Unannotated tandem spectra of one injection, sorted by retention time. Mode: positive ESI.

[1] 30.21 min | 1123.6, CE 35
LOW ABUNDANCE [0-5%] | 863.5	995.7	1037.7	1038.6	1095.6	1096.8
LESS ABUNDANT [5-20%] | 994.6	1067.7	1106.7	1107.7
ABUNDANT [20-100%] | 1065.7	1066.7	1105.7

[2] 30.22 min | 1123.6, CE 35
LOW ABUNDANCE [0-5%] | 863.5	864.5	995.6	1037.4	1038.6	1095.5	1096.7	1107.7
LESS ABUNDANT [5-20%] | 994.6	1067.7	1106.7
ABUNDANT [20-100%] | 1065.6	1066.7	1105.6

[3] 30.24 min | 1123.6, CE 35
LOW ABUNDANCE [0-5%] | 863.5	898.6	995.6	1037.7	1038.6	1095.6	1096.6	1107.7
LESS ABUNDANT [5-20%] | 994.6	1067.7	1106.7
ABUNDANT [20-100%] | 1065.6	1066.6	1105.6

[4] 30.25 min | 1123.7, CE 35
LOW ABUNDANCE [0-5%] | 863.4	864.6	898.6	995.6	1037.5	1038.5	1095.7	1096.7
LESS ABUNDANT [5-20%] | 994.6	1067.7	1106.7	1107.7
ABUNDANT [20-100%] | 1065.6	1066.6	1105.6

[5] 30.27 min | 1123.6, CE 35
LOW ABUNDANCE [0-5%] | 863.5	995.6	1037.6	1038.7	1095.6	1096.7
LESS ABUNDANT [5-20%] | 994.6	1106.7	1107.8
ABUNDANT [20-100%] | 1065.6	1066.6	1067.7	1105.6

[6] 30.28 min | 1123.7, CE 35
LOW ABUNDANCE [0-5%] | 898.6	1037.6	1038.6	1095.6	1096.7	1107.8
LESS ABUNDANT [5-20%] | 994.6	995.5	1067.8	1106.7
ABUNDANT [20-100%] | 1065.6	1066.7	1105.6

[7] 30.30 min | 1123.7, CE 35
LOW ABUNDANCE [0-5%] | 863.5	995.6	1037.6	1038.7	1095.6	1096.7
LESS ABUNDANT [5-20%] | 994.6	1106.7	1107.7
ABUNDANT [20-100%] | 1065.6	1066.7	1067.6	1105.6

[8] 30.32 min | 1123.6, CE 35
LOW ABUNDANCE [0-5%] | 863.5	898.6	995.6	1037.7	1038.6	1095.7
LESS ABUNDANT [5-20%] | 994.5	1067.7	1106.7	1107.7
ABUNDANT [20-100%] | 1065.7	1066.7	1105.7

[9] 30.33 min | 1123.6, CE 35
LOW ABUNDANCE [0-5%] | 863.4	995.6	1037.7	1095.6	1096.6	1107.6
LESS ABUNDANT [5-20%] | 994.6	1067.7	1106.6
ABUNDANT [20-100%] | 1065.7	1066.6	1105.7

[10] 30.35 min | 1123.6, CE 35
LOW ABUNDANCE [0-5%] | 863.4	864.4	995.6	1037.6	1038.6	1095.6	1107.7
LESS ABUNDANT [5-20%] | 994.6	1067.6	1106.7
ABUNDANT [20-100%] | 1065.6	1066.6	1105.6

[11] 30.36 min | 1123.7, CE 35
LOW ABUNDANCE [0-5%] | 995.7	1037.7	1038.7	1095.7	1096.7
LESS ABUNDANT [5-20%] | 994.6	1106.7	1107.7
ABUNDANT [20-100%] | 1065.7	1066.7	1067.6	1105.7

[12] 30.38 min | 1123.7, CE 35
LOW ABUNDANCE [0-5%] | 863.5	995.7	1037.6	1095.6	1107.7
LESS ABUNDANT [5-20%] | 994.7	1067.7	1106.7
ABUNDANT [20-100%] | 1065.6	1066.7	1105.7

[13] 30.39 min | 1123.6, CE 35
LOW ABUNDANCE [0-5%] | 863.4	898.6	995.6	1037.7	1038.6	1095.6	1096.6	1107.8
LESS ABUNDANT [5-20%] | 994.6	1067.7	1106.7
ABUNDANT [20-100%] | 1065.6	1066.6	1105.6

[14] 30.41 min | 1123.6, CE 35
LOW ABUNDANCE [0-5%] | 863.4	995.6	1037.6	1038.7	1095.6
LESS ABUNDANT [5-20%] | 994.6	1106.6	1107.8
ABUNDANT [20-100%] | 1065.7	1066.6	1067.6	1105.7

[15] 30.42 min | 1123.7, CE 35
LOW ABUNDANCE [0-5%] | 863.6	1037.7	1038.7	1095.6	1096.6
LESS ABUNDANT [5-20%] | 994.6	995.6	1067.6	1106.7	1107.7
ABUNDANT [20-100%] | 1065.6	1066.6	1105.6

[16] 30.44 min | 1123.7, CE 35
LOW ABUNDANCE [0-5%] | 863.4	995.8	1037.5	1038.6	1095.6	1096.7
LESS ABUNDANT [5-20%] | 994.6	1067.7	1106.6	1107.7
ABUNDANT [20-100%] | 1065.6	1066.6	1105.7

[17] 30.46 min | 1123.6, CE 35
LOW ABUNDANCE [0-5%] | 864.5	1037.6	1038.6	1061.8	1095.8	1107.6
LESS ABUNDANT [5-20%] | 994.6	995.6	1067.8	1105.7	1106.7
ABUNDANT [20-100%] | 1065.7	1066.6

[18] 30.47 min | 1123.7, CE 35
LOW ABUNDANCE [0-5%] | 863.6	995.6	1037.6	1038.6	1095.6	1096.6	1107.8
LESS ABUNDANT [5-20%] | 994.5	1067.7	1106.7
ABUNDANT [20-100%] | 1065.6	1066.7	1105.7

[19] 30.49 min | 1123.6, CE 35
LOW ABUNDANCE [0-5%] | 863.5	995.6	996.4	1037.5	1038.7	1095.7	1096.8	1107.8
LESS ABUNDANT [5-20%] | 994.6	1067.6	1106.7
ABUNDANT [20-100%] | 1065.6	1066.6	1105.6

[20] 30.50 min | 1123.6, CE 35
LOW ABUNDANCE [0-5%] | 863.4	995.6	1037.7	1038.7	1095.5	1096.6	1107.7
LESS ABUNDANT [5-20%] | 994.6	1067.7	1106.6
ABUNDANT [20-100%] | 1065.7	1066.7	1105.7

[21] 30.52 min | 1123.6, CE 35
LOW ABUNDANCE [0-5%] | 995.6	1037.7	1095.6
LESS ABUNDANT [5-20%] | 994.6	1067.7	1106.7	1107.7
ABUNDANT [20-100%] | 1065.6	1066.7	1105.6

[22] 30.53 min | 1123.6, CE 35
LOW ABUNDANCE [0-5%] | 863.4	995.6	1037.6	1038.6	1095.6	1096.6	1107.7
LESS ABUNDANT [5-20%] | 994.6	1067.6	1106.7
ABUNDANT [20-100%] | 1065.6	1066.7	1105.6

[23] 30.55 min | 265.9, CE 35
LOW ABUNDANCE [0-5%] | 229.0	247.0
ABUNDANT [20-100%] | 249.0

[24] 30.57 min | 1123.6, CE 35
LOW ABUNDANCE [0-5%] | 863.5	1037.6	1038.6	1095.7	1096.7	1107.8
LESS ABUNDANT [5-20%] | 994.5	995.6	1067.7	1106.7
ABUNDANT [20-100%] | 1065.7	1066.6	1105.6

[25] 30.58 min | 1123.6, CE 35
LOW ABUNDANCE [0-5%] | 863.4	995.7	1037.6	1095.6	1096.6	1107.7
LESS ABUNDANT [5-20%] | 994.6	1067.7	1106.6
ABUNDANT [20-100%] | 1065.6	1066.6	1105.6

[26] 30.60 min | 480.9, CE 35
ABUNDANT [20-100%] | 319.1

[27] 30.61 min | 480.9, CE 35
ABUNDANT [20-100%] | 319.1

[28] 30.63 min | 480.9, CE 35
ABUNDANT [20-100%] | 319.1

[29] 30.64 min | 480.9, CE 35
ABUNDANT [20-100%] | 319.1

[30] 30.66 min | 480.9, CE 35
LOW ABUNDANCE [0-5%] | 320.0
ABUNDANT [20-100%] | 319.1

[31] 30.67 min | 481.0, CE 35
LESS ABUNDANT [5-20%] | 320.1
ABUNDANT [20-100%] | 319.1

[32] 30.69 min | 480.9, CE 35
LOW ABUNDANCE [0-5%] | 320.1
ABUNDANT [20-100%] | 319.1

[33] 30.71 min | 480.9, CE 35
ABUNDANT [20-100%] | 319.1

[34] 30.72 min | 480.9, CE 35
ABUNDANT [20-100%] | 319.1

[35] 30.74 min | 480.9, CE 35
ABUNDANT [20-100%] | 319.1

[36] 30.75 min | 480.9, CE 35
ABUNDANT [20-100%] | 319.1

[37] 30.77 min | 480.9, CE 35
ABUNDANT [20-100%] | 319.1

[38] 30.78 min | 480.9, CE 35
ABUNDANT [20-100%] | 319.1

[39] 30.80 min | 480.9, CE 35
ABUNDANT [20-100%] | 319.1

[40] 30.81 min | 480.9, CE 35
ABUNDANT [20-100%] | 319.1

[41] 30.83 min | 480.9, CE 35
LOW ABUNDANCE [0-5%] | 320.0
ABUNDANT [20-100%] | 319.1

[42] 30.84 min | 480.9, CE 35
ABUNDANT [20-100%] | 319.0

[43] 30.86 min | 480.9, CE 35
ABUNDANT [20-100%] | 319.1

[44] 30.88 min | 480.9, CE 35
ABUNDANT [20-100%] | 319.1

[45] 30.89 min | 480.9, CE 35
ABUNDANT [20-100%] | 319.1

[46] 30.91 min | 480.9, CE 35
ABUNDANT [20-100%] | 319.1

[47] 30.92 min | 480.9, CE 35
LOW ABUNDANCE [0-5%] | 320.1
ABUNDANT [20-100%] | 319.1

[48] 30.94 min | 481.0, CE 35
LOW ABUNDANCE [0-5%] | 320.1
ABUNDANT [20-100%] | 319.1

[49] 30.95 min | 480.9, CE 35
ABUNDANT [20-100%] | 319.1

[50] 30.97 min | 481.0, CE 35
LOW ABUNDANCE [0-5%] | 320.2
ABUNDANT [20-100%] | 319.1

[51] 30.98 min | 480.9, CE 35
ABUNDANT [20-100%] | 319.1

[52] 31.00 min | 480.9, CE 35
ABUNDANT [20-100%] | 319.1

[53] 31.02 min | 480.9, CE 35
ABUNDANT [20-100%] | 319.1

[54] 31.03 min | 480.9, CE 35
ABUNDANT [20-100%] | 319.1

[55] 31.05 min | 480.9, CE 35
ABUNDANT [20-100%] | 319.1

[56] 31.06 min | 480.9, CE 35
ABUNDANT [20-100%] | 319.1

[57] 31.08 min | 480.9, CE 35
ABUNDANT [20-100%] | 319.1

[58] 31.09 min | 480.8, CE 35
ABUNDANT [20-100%] | 319.0

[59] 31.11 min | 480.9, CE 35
ABUNDANT [20-100%] | 319.1

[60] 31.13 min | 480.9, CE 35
LOW ABUNDANCE [0-5%] | 320.1
ABUNDANT [20-100%] | 319.1

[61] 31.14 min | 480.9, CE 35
ABUNDANT [20-100%] | 319.1

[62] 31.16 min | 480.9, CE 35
LOW ABUNDANCE [0-5%] | 320.2
ABUNDANT [20-100%] | 319.1

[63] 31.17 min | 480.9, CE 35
ABUNDANT [20-100%] | 319.1

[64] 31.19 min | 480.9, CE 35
ABUNDANT [20-100%] | 319.1

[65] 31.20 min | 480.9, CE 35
LOW ABUNDANCE [0-5%] | 320.0
ABUNDANT [20-100%] | 319.1

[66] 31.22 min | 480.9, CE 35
LOW ABUNDANCE [0-5%] | 320.1
ABUNDANT [20-100%] | 319.1

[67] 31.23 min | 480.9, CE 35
ABUNDANT [20-100%] | 319.1

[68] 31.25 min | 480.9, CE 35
ABUNDANT [20-100%] | 319.1

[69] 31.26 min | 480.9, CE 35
ABUNDANT [20-100%] | 319.1

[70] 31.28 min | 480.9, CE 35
ABUNDANT [20-100%] | 319.1

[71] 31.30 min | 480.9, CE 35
ABUNDANT [20-100%] | 319.1

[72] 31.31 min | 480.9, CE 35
ABUNDANT [20-100%] | 319.1

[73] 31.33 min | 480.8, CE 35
ABUNDANT [20-100%] | 319.1

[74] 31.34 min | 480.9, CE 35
ABUNDANT [20-100%] | 319.0

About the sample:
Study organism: Lotus japonicus
MS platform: LTQ-FT (Thermo Fisher Scientific)
Sample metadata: tissue: flower; organism: Lotus japonicus; ecotype: MG-20
Project: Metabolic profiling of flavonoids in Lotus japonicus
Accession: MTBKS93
